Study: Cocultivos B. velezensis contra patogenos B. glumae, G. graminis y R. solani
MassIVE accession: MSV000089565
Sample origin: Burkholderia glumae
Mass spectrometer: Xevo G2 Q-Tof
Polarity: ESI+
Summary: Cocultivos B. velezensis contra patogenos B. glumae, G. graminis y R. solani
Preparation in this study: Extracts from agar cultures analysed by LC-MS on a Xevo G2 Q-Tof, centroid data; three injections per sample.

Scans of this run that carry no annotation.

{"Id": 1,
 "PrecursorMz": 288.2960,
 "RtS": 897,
 "peaks": [[70.069, 21], [71.087, 12], [85.103, 7], [88.079, 75], [97.008, 6], [106.089, 100], [149.075, 9], [160.130, 8], [162.095, 6], [222.944, 18], [244.273, 15], [248.997, 9], [270.292, 7], [288.296, 25]]}

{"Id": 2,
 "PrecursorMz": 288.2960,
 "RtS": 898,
 "peaks": [[70.068, 32], [88.079, 100], [91.058, 6], [106.091, 95], [129.053, 7], [166.075, 7], [178.999, 8], [211.006, 6], [221.025, 7], [222.941, 7], [248.992, 14], [250.972, 37], [270.286, 19], [288.295, 51]]}

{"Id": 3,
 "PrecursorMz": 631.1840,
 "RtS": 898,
 "peaks": [[73.054, 1], [138.068, 1], [175.119, 2], [191.074, 1], [264.276, 2], [267.015, 1], [283.052, 1], [289.173, 1], [321.168, 1], [323.189, 1], [403.181, 1], [406.144, 2], [542.149, 1], [631.184, 100]]}

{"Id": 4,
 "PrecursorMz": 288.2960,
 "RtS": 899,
 "peaks": [[67.058, 14], [70.068, 27], [71.071, 5], [71.089, 15], [88.079, 77], [90.091, 6], [106.090, 100], [120.088, 5], [129.981, 6], [222.945, 9], [244.294, 5], [249.000, 16], [250.966, 21], [288.295, 63]]}

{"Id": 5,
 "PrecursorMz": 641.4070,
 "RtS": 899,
 "peaks": [[170.013, 4], [224.056, 6], [278.102, 4], [332.145, 4], [427.227, 30], [428.228, 6], [429.225, 10], [439.226, 100], [440.230, 19], [441.225, 31], [442.230, 4], [473.215, 81], [474.218, 19], [475.214, 35]]}

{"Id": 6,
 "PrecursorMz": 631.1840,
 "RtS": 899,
 "peaks": [[270.996, 1], [313.243, 1], [320.142, 1], [321.170, 1], [323.179, 2], [397.241, 2], [427.099, 1], [443.245, 1], [485.259, 2], [518.279, 1], [531.149, 1], [539.369, 1], [599.405, 1], [631.185, 100]]}

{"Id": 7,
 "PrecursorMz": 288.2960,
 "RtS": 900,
 "peaks": [[70.066, 30], [86.067, 5], [88.079, 100], [102.098, 7], [106.091, 98], [109.989, 10], [148.939, 15], [244.176, 4], [244.277, 5], [249.038, 6], [252.967, 5], [270.285, 8], [286.030, 4], [288.298, 31]]}

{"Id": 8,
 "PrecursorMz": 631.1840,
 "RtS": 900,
 "peaks": [[88.027, 2], [108.089, 2], [129.100, 2], [165.136, 2], [282.287, 6], [350.328, 2], [383.170, 2], [400.140, 2], [434.228, 2], [467.114, 2], [473.332, 3], [524.345, 3], [588.521, 2], [631.189, 100]]}

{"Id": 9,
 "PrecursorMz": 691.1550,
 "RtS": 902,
 "peaks": [[266.138, 1], [351.227, 1], [441.874, 1], [462.229, 1], [475.274, 1], [490.219, 1], [674.804, 1], [691.151, 100]]}

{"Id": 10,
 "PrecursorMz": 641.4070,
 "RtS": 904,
 "peaks": [[224.055, 6], [278.104, 3], [332.147, 3], [427.226, 14], [429.226, 4], [439.227, 100], [440.230, 21], [441.224, 32], [442.231, 5], [473.215, 62], [474.218, 13], [475.212, 25]]}

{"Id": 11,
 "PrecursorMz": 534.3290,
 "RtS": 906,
 "peaks": [[170.017, 9], [171.022, 6], [211.048, 7], [224.054, 6], [320.151, 100], [321.154, 16], [322.150, 33], [330.133, 7], [332.151, 99], [333.156, 14], [334.149, 32], [366.139, 40], [367.142, 7], [368.138, 16]]}

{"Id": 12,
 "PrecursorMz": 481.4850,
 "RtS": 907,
 "peaks": [[88.079, 28], [240.238, 100], [241.243, 13], [242.255, 28], [243.257, 4]]}

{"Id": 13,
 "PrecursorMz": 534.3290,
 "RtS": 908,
 "peaks": [[170.016, 8], [211.048, 6], [223.049, 5], [225.072, 5], [253.096, 6], [320.151, 100], [321.155, 14], [322.150, 33], [332.150, 95], [333.152, 16], [334.150, 34], [366.139, 45], [367.142, 6], [368.138, 17]]}

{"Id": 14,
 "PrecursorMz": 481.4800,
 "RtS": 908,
 "peaks": [[88.080, 27], [240.238, 100], [241.241, 11], [242.255, 30], [243.257, 5]]}

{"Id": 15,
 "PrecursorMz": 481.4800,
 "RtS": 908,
 "peaks": [[88.079, 23], [240.238, 100], [241.242, 14], [242.255, 33], [243.255, 4]]}

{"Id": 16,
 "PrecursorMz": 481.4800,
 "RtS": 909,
 "peaks": [[88.079, 23], [240.239, 100], [241.241, 11], [242.253, 31]]}

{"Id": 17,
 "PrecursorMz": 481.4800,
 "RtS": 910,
 "peaks": [[88.079, 28], [240.239, 100], [241.241, 10], [242.255, 28]]}

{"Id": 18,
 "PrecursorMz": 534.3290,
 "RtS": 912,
 "peaks": [[170.018, 9], [171.023, 5], [172.030, 6], [225.071, 6], [320.151, 59], [321.152, 9], [322.148, 21], [332.151, 100], [333.154, 13], [334.149, 39], [335.149, 5], [366.139, 38], [367.138, 5], [368.137, 16]]}

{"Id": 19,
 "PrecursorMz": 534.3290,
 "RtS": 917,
 "peaks": [[170.016, 7], [172.033, 5], [223.050, 5], [224.057, 4], [252.088, 5], [320.151, 22], [322.149, 7], [330.138, 6], [332.151, 100], [333.154, 15], [334.151, 35], [366.140, 29], [367.144, 5], [368.138, 12]]}

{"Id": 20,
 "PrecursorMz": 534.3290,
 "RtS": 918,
 "peaks": [[170.018, 8], [171.021, 4], [172.036, 5], [223.046, 5], [253.093, 4], [254.093, 5], [320.151, 18], [322.149, 6], [330.136, 8], [332.150, 100], [333.154, 15], [334.150, 38], [366.140, 29], [368.138, 10]]}

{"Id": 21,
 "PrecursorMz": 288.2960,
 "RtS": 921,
 "peaks": [[70.068, 62], [88.080, 100], [89.087, 12], [106.092, 75], [179.002, 8], [201.975, 11], [205.022, 15], [206.029, 7], [207.003, 9], [212.972, 8], [248.991, 24], [250.980, 18], [268.976, 8], [288.300, 29]]}

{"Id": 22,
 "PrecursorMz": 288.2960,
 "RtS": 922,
 "peaks": [[70.068, 25], [71.089, 19], [86.064, 14], [88.079, 100], [89.081, 12], [102.096, 20], [106.089, 78], [107.070, 10], [178.965, 17], [203.001, 17], [249.006, 28], [250.979, 74], [270.296, 12], [288.294, 51]]}

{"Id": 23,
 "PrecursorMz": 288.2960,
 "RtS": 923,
 "peaks": [[70.068, 36], [71.088, 8], [88.080, 100], [102.096, 7], [106.090, 60], [143.039, 6], [178.967, 6], [191.104, 7], [205.029, 10], [222.948, 8], [248.999, 9], [250.963, 11], [250.983, 10], [288.297, 40]]}

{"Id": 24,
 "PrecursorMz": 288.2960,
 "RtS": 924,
 "peaks": [[70.067, 30], [88.079, 100], [89.086, 12], [102.096, 13], [106.090, 59], [124.087, 8], [194.975, 10], [244.898, 26], [248.999, 12], [249.992, 16], [250.974, 26], [254.928, 9], [270.974, 10], [288.297, 18]]}

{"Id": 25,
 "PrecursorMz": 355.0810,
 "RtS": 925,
 "peaks": [[73.046, 22], [75.048, 27], [88.018, 29], [88.025, 21], [100.069, 33], [116.059, 62], [250.973, 78], [251.976, 56], [252.956, 58], [254.939, 20], [267.005, 100], [268.995, 48], [296.852, 23], [322.100, 20]]}

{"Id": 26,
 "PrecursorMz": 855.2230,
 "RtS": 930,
 "peaks": [[573.506, 1], [855.223, 100]]}

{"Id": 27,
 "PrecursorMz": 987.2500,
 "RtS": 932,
 "peaks": [[291.242, 1], [677.488, 2], [678.486, 1], [985.240, 1], [985.299, 1], [985.673, 7], [987.248, 100]]}

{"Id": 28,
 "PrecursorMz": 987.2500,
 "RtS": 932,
 "peaks": [[291.246, 1], [292.242, 1], [677.486, 1], [678.485, 1], [985.287, 1], [985.638, 3], [985.696, 3], [987.249, 100]]}

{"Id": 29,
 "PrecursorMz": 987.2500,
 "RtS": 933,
 "peaks": [[291.243, 1], [677.489, 1], [678.493, 1], [985.652, 3], [985.727, 1], [987.249, 100]]}

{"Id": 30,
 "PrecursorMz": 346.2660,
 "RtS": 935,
 "peaks": [[109.015, 5], [117.061, 2], [136.026, 3], [148.026, 3], [149.034, 41], [150.039, 8], [162.042, 24], [163.049, 3], [164.040, 1], [176.057, 2], [346.264, 100]]}
